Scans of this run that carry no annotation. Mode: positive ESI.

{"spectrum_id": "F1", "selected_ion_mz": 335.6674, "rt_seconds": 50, "x": [170.1178, 188.1269, 205.0630, 206.1386, 207.1410, 212.0374, 230.0434, 242.0461, 260.0573, 278.0681, 301.0865], "RelativeIntensity": [5, 16, 7, 100, 9, 9, 9, 8, 26, 5, 5]}

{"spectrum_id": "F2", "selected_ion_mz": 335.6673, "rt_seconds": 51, "x": [102.0603, 130.1632, 171.1257, 172.0070, 188.1299, 202.0515, 205.0642, 206.1388, 207.1400, 212.0360, 230.0497, 242.0479, 260.0588, 263.0652, 278.0661, 301.0999], "RelativeIntensity": [5, 6, 5, 6, 22, 4, 5, 100, 11, 5, 13, 13, 24, 4, 7, 5]}

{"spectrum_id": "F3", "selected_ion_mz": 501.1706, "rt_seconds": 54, "x": [183.0141, 184.0026, 188.1297, 189.1386, 207.1394, 212.0355, 213.0330, 228.1218, 229.0465, 230.0396, 241.0585, 242.0421, 248.0814, 258.0605, 260.0556, 262.0659, 295.0384, 295.1279, 296.0327, 297.0372, 298.0307, 301.0619, 301.0896, 302.0805, 333.1187, 335.1268, 336.0618, 337.0632, 372.1003, 429.1561, 463.1986, 464.1997, 465.1880, 466.1133, 466.1981, 499.1230], "RelativeIntensity": [8, 8, 32, 8, 8, 22, 15, 13, 7, 17, 7, 33, 15, 21, 67, 10, 17, 9, 82, 21, 40, 9, 21, 9, 9, 23, 8, 27, 8, 11, 10, 8, 100, 10, 24, 9]}

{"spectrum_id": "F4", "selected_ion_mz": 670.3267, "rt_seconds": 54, "x": [153.9971, 171.0255, 188.1238, 205.0591, 211.0397, 212.0329, 213.0371, 221.1089, 230.0491, 240.0164, 242.0446, 260.0554, 277.0731, 278.0685, 300.0775, 300.1042, 335.1258, 372.1049, 389.1241, 390.1154, 445.1573, 447.1837, 447.2683, 461.9946, 462.1911, 463.1906, 464.1828, 465.1864, 465.2807, 466.1799, 467.1469, 469.2044, 670.3287], "RelativeIntensity": [9, 8, 9, 15, 7, 16, 7, 6, 11, 8, 8, 40, 6, 8, 4, 6, 52, 6, 7, 22, 5, 9, 6, 8, 9, 12, 12, 100, 13, 25, 4, 6, 7]}

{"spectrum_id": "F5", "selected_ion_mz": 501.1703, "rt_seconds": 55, "x": [158.9810, 165.9765, 170.1175, 172.0031, 182.0056, 188.1309, 188.9918, 189.1200, 202.0443, 205.0625, 213.0364, 230.0453, 242.0475, 242.1082, 253.0597, 260.0574, 261.0616, 277.0863, 278.0206, 278.0699, 286.1125, 296.0348, 297.0417, 298.0322, 301.0848, 335.1426, 335.2261, 336.0668, 337.0568, 390.1185, 428.0111, 437.2574, 454.2270, 465.1888, 466.1908, 467.1891], "RelativeIntensity": [6, 5, 5, 15, 6, 6, 7, 6, 5, 13, 5, 10, 11, 6, 5, 44, 5, 6, 5, 10, 6, 69, 15, 17, 7, 17, 5, 6, 7, 7, 4, 6, 6, 100, 21, 6]}

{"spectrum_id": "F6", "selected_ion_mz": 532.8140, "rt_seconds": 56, "x": [188.1265, 214.0750, 225.1123, 227.1093, 244.0832, 327.6782, 328.1789, 328.6793, 329.1806], "RelativeIntensity": [6, 5, 100, 5, 6, 81, 21, 7, 4]}

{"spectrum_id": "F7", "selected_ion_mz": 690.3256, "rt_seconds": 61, "x": [212.0356, 242.0599, 244.0862, 245.0994, 262.1055, 272.0624, 280.0654, 283.0269, 296.0695, 340.0868, 374.1539, 375.1570, 376.1506, 447.0742, 449.2162, 450.2151, 484.4907, 485.1916, 486.1743, 486.2071, 487.1859, 488.0543, 488.1756, 489.2000], "RelativeIntensity": [11, 10, 57, 7, 15, 13, 18, 10, 9, 9, 63, 24, 8, 8, 65, 16, 9, 100, 7, 12, 27, 11, 14, 8]}

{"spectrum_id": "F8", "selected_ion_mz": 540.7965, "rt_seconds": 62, "x": [206.1396, 207.1413, 230.0466, 242.0480, 260.0618, 335.1270, 335.1736, 335.6606, 465.1914, 466.1933], "RelativeIntensity": [100, 19, 5, 9, 25, 7, 5, 6, 37, 14]}

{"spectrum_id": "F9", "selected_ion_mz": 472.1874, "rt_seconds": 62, "x": [189.0299, 193.9848, 219.0279, 237.0070, 250.0476, 251.0541, 252.0470, 254.9439, 263.0659, 268.0563, 269.1125, 270.0501, 311.0830, 325.1046, 341.1227, 342.1169, 359.1008, 399.1150, 416.9017, 430.1893, 470.1034, 472.1829], "RelativeIntensity": [28, 16, 32, 17, 50, 18, 42, 8, 19, 100, 16, 25, 18, 9, 19, 32, 5, 26, 5, 16, 7, 52]}

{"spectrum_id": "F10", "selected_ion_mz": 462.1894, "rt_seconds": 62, "x": [146.9958, 182.9828, 186.9875, 188.1241, 189.0217, 189.1304, 204.0536, 206.1422, 211.0276, 229.0406, 230.0489, 242.0457, 259.0457, 260.0570, 270.0736, 273.1377, 274.0627, 277.0675, 278.0698, 286.0867, 291.1312, 297.1177, 314.0901, 315.0990, 316.1046, 332.9088, 334.1163, 335.1273, 344.0940, 361.1372, 371.1108, 391.1178, 416.1534, 460.1830, 460.3076, 462.1833], "RelativeIntensity": [18, 18, 18, 32, 19, 14, 34, 32, 16, 25, 16, 35, 52, 100, 15, 19, 14, 28, 46, 14, 15, 15, 13, 18, 24, 18, 92, 57, 14, 14, 17, 14, 15, 24, 14, 40]}

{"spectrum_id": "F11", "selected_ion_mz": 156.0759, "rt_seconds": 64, "x": [111.0034, 120.6849, 156.0787], "RelativeIntensity": [19, 12, 100]}

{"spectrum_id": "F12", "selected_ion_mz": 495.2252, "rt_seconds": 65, "x": [132.0174, 169.0278, 170.0246, 186.0758, 189.1327, 196.0679, 206.0329, 214.0699, 228.1214, 232.0909, 244.0851, 245.0842, 262.0962, 272.0883, 285.1166, 288.0715, 290.0953, 291.0927, 293.1707, 299.0855, 308.1019, 319.1527, 331.1120, 356.1353, 366.0990, 374.1513, 428.2405, 431.2016, 433.0100, 449.2166, 449.7239, 450.2135, 478.1717, 480.0387, 493.1771, 495.2232], "RelativeIntensity": [9, 14, 11, 7, 7, 11, 15, 14, 21, 10, 28, 6, 40, 21, 10, 7, 24, 30, 15, 6, 8, 11, 12, 15, 15, 10, 8, 7, 12, 100, 15, 26, 9, 6, 9, 16]}

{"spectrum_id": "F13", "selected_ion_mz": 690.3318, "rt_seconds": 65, "x": [206.1412, 214.0742, 244.0885, 255.1061, 272.0828, 273.0815, 278.0725, 280.0555, 283.0570, 298.0769, 303.1250, 322.0918, 338.1061, 344.1348, 347.1413, 358.1518, 361.1773, 367.1841, 374.1554, 376.1318, 390.1205, 428.9913, 431.2012, 449.2162, 450.2408, 464.1837, 469.1810, 470.1624, 485.1188, 485.1940, 486.2108, 487.2127, 488.1697, 488.3806, 587.2502, 622.0244], "RelativeIntensity": [9, 11, 41, 10, 10, 10, 11, 7, 5, 8, 7, 8, 11, 16, 10, 7, 11, 7, 22, 10, 9, 7, 6, 57, 8, 5, 5, 8, 21, 100, 7, 17, 6, 5, 12, 6]}

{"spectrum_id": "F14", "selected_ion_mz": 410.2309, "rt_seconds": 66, "x": [102.0526, 171.1195, 188.0686, 188.1277, 205.0994, 206.1391, 207.1395, 263.0064, 331.3364], "RelativeIntensity": [4, 5, 6, 13, 8, 100, 11, 4, 4]}

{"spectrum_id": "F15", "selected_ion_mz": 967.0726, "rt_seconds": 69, "x": [789.9927, 922.0092, 922.1265, 923.0103], "RelativeIntensity": [13, 100, 5, 18]}

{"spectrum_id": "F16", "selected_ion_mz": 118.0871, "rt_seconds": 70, "x": [118.0658, 118.0881, 118.3806], "RelativeIntensity": [13, 100, 3]}

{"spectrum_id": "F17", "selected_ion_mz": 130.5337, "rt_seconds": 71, "x": [89.5094, 111.9678, 113.9594, 124.5092], "RelativeIntensity": [100, 78, 51, 22]}

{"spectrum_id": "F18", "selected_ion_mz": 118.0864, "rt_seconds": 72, "x": [101.0240, 118.0858], "RelativeIntensity": [20, 100]}

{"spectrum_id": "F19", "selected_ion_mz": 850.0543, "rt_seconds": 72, "x": [205.0984, 206.1428, 227.9307, 228.1176, 246.9219, 285.8952, 299.9196, 370.0351, 387.7349, 411.9284, 436.7766, 454.9332, 480.0068, 516.6158, 545.9056, 563.9738, 601.8522, 621.0989, 627.9527, 644.0149, 655.9742, 675.9868, 695.9875, 741.7349, 807.9964, 809.0132, 810.0222, 813.2078, 850.0511], "RelativeIntensity": [14, 6, 11, 19, 7, 6, 5, 7, 7, 7, 11, 6, 5, 9, 6, 8, 4, 5, 9, 7, 6, 12, 6, 8, 100, 18, 11, 4, 36]}

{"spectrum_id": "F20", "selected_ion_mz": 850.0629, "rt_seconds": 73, "x": [228.1165, 228.2636, 246.9142, 337.9439, 339.9363, 381.9594, 431.9456, 538.0884, 563.9929, 584.8758, 587.4741, 591.9648, 592.9599, 655.9742, 676.9761, 695.9753, 731.9897, 796.9221, 807.9280, 808.0007, 808.9966, 809.9935, 818.3830, 819.6956, 839.1415], "RelativeIntensity": [5, 12, 11, 7, 7, 7, 7, 10, 7, 11, 10, 4, 11, 12, 5, 13, 5, 8, 9, 100, 23, 6, 7, 5, 8]}

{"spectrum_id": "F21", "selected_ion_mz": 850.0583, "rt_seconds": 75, "x": [228.1200, 256.1311, 324.0713, 403.9148, 449.9511, 460.9934, 462.9895, 471.9524, 477.9747, 543.9451, 547.2123, 605.9131, 635.9770, 660.6987, 672.7229, 673.9582, 713.8424, 749.8895, 767.8036, 774.9671, 776.9087, 808.0083, 809.0013, 809.0656, 812.6752], "RelativeIntensity": [52, 8, 8, 10, 11, 11, 11, 5, 10, 12, 10, 14, 10, 15, 6, 7, 11, 7, 15, 5, 10, 100, 13, 14, 5]}

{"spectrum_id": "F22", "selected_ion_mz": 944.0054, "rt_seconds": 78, "x": [163.8683, 205.1036, 271.8635, 400.9502, 436.7518, 512.0293, 533.0023, 565.7336, 581.0065, 639.8339, 683.7729, 684.8427, 701.6855, 736.9752, 744.5357, 763.7919, 852.7309, 901.8942], "RelativeIntensity": [15, 44, 14, 32, 45, 46, 48, 8, 35, 100, 58, 38, 61, 45, 42, 23, 23, 40]}

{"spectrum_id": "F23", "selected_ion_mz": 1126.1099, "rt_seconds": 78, "x": [146.0623, 188.0688, 188.1372, 190.0694, 205.0955, 226.0967, 228.1235, 250.0397, 433.2510, 522.9209, 545.9500, 639.0032, 765.0908, 836.8155, 843.0851, 920.1354, 922.0109, 922.1227, 923.0017, 967.7751, 985.4957, 1074.8701], "RelativeIntensity": [12, 82, 6, 6, 100, 12, 30, 8, 10, 12, 14, 4, 5, 11, 8, 10, 47, 7, 13, 6, 7, 13]}

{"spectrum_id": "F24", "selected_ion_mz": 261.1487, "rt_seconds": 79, "x": [86.0983, 87.0917, 132.0985, 142.9419, 188.1163, 226.0475, 245.0898, 252.8256], "RelativeIntensity": [94, 100, 11, 65, 65, 72, 82, 38]}

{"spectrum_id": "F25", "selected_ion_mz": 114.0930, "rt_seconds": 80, "x": [113.0633, 113.9619, 114.0931], "RelativeIntensity": [22, 39, 100]}

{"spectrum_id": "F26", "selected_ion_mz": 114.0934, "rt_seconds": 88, "x": [113.9636, 114.0913], "RelativeIntensity": [12, 100]}

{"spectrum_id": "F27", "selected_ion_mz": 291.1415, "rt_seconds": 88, "x": [132.9642, 207.9691, 225.9523, 251.1729, 289.1612], "RelativeIntensity": [91, 69, 22, 100, 97]}

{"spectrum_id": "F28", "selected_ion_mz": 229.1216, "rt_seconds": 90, "x": [84.0488, 114.9694, 116.0555, 116.0737, 117.9414, 118.0896, 133.9692, 135.9467, 169.9623, 183.1142, 184.1178, 194.0780, 195.1770, 199.0336, 212.1115, 229.1185], "RelativeIntensity": [15, 14, 8, 36, 14, 33, 13, 10, 15, 59, 31, 8, 11, 10, 10, 100]}

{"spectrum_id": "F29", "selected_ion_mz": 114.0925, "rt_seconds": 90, "x": [97.0645, 114.0905], "RelativeIntensity": [23, 100]}

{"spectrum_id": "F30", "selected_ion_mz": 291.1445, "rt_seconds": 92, "x": [178.9422, 202.0840, 275.2678, 289.1806, 291.1408], "RelativeIntensity": [18, 10, 19, 12, 100]}

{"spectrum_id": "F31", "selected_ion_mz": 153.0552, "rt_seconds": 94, "x": [109.4506, 134.9871, 135.1005, 153.0554], "RelativeIntensity": [5, 26, 33, 100]}

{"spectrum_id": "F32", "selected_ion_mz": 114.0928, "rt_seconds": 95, "x": [113.9657, 114.0917], "RelativeIntensity": [17, 100]}

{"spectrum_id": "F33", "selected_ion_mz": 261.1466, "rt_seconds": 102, "x": [131.0580, 132.1021, 142.0497, 198.1084, 237.9435, 244.1298], "RelativeIntensity": [13, 100, 13, 41, 12, 18]}

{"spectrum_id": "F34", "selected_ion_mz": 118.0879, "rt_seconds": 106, "x": [118.0882, 118.1204], "RelativeIntensity": [100, 21]}

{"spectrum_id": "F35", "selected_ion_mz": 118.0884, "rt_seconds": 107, "x": [101.0697, 118.0867], "RelativeIntensity": [13, 100]}

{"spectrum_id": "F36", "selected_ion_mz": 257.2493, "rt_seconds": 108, "x": [89.0680, 133.0866, 177.1073, 195.1230, 239.1508, 240.1442, 241.1457, 241.8481, 257.2455], "RelativeIntensity": [24, 17, 13, 20, 100, 40, 19, 12, 29]}

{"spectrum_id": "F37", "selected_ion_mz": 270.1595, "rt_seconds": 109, "x": [103.0374, 133.0907, 134.0879, 136.0619, 163.0981, 166.0864, 177.0191, 185.0084, 207.1206, 212.1426, 229.0288, 230.8933, 253.1262], "RelativeIntensity": [6, 17, 13, 14, 17, 19, 5, 20, 23, 15, 13, 10, 100]}

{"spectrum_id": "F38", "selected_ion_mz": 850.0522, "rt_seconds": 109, "x": [200.9611, 228.1210, 228.9077, 248.9061, 270.1357, 271.1142, 277.9262, 348.9812, 403.9704, 432.9237, 453.9150, 458.1660, 472.9594, 491.9551, 543.0073, 547.9479, 565.9661, 572.6051, 583.9768, 662.3576, 675.9839, 676.0123, 677.0157, 695.9647, 748.8191, 756.8940, 807.9261, 808.0122, 808.9864, 809.0252, 810.0120, 829.2936], "RelativeIntensity": [13, 19, 7, 8, 5, 8, 10, 8, 7, 5, 8, 6, 10, 8, 6, 6, 4, 13, 23, 5, 6, 6, 12, 6, 6, 6, 4, 100, 9, 6, 7, 6]}

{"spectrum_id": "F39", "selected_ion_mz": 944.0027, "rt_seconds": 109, "x": [229.0643, 279.9509, 313.0458, 332.0002, 470.8504, 536.1509, 541.3137, 592.3788, 622.8590, 642.3312, 682.7827, 697.7786, 744.8074, 790.9406, 793.5047, 802.1018, 885.9099, 902.5425, 943.9953], "RelativeIntensity": [29, 9, 17, 6, 21, 14, 18, 9, 17, 7, 31, 11, 14, 16, 16, 5, 9, 8, 100]}

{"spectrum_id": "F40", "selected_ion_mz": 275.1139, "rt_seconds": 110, "x": [106.0116, 113.9677, 221.8591, 232.0105, 233.0124, 259.0667, 273.1761], "RelativeIntensity": [26, 83, 39, 26, 60, 86, 100]}

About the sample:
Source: Homo sapiens
Acquired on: maXis
Preparation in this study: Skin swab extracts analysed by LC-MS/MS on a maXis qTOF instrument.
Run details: material: skin swab extract
Data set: skin swabs
Tags: skin swabs, lesions
Accession: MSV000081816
